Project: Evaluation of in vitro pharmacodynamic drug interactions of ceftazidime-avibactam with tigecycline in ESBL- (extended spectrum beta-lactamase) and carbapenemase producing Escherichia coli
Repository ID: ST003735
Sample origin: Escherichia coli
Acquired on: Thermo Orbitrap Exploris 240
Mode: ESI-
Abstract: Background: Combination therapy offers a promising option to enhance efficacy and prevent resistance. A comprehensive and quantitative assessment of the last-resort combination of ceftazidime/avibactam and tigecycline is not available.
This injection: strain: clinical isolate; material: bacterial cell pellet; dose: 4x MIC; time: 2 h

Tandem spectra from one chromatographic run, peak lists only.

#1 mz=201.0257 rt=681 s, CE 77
59.0139, 100; 157.0358, 5; 201.0253, 4

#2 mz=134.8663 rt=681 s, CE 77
46.9708, 4; 99.9259, 68; 134.8661, 100

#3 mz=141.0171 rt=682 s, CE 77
59.0139, 100

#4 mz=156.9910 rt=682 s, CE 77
59.0139, 100; 71.8097, 6

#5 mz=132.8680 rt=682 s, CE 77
59.0133, 3; 71.0140, 3; 132.8681, 100

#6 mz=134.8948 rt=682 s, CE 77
99.9260, 11; 134.8949, 100

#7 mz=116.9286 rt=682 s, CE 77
73.0295, 2; 99.9259, 35; 116.9288, 100

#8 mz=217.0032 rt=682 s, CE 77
59.0139, 100; 174.9927, 32; 217.0032, 8

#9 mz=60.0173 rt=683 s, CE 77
60.0173, 100

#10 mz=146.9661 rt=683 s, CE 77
45.9936, 4; 61.9885, 100

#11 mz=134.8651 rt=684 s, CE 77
88.1235, 3; 99.9259, 64; 134.8663, 100

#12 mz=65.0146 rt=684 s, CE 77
65.0146, 100

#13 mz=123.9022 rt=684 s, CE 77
90.0985, 9; 111.2155, 9; 112.5672, 10; 123.9024, 100

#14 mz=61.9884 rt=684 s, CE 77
45.9935, 7; 61.9885, 100

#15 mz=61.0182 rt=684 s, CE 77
61.0182, 100

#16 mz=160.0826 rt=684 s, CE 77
51.0727, 46; 75.0723, 46; 117.9292, 63; 120.9856, 52; 160.0826, 100

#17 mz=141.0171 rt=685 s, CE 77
59.0139, 100

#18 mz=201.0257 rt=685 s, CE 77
59.0139, 100; 157.0362, 8; 201.0254, 7

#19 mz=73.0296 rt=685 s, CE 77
50.7600, 5; 73.0296, 100

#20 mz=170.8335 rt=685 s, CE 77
46.7564, 55; 96.8033, 54; 97.6112, 51; 108.0657, 52; 117.3717, 53; 119.6912, 51; 156.3258, 46; 170.8342, 100

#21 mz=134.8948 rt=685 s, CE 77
99.9259, 12; 121.1532, 1; 134.8949, 100

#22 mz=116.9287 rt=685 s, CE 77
73.0295, 3; 99.9259, 35; 116.9287, 100

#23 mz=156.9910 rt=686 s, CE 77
55.0790, 6; 59.0139, 100

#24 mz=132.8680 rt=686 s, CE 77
97.9317, 4; 115.0042, 7; 132.8681, 100

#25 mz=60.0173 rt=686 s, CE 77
60.0173, 100

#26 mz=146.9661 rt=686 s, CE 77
45.9935, 4; 61.9884, 100

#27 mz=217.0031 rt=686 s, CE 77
59.0139, 100; 174.9927, 37; 217.0032, 11

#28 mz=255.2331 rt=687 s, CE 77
75.0100, 2; 255.2332, 100

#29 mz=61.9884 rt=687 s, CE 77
45.9935, 7; 61.9885, 100

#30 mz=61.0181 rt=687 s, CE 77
61.0181, 100
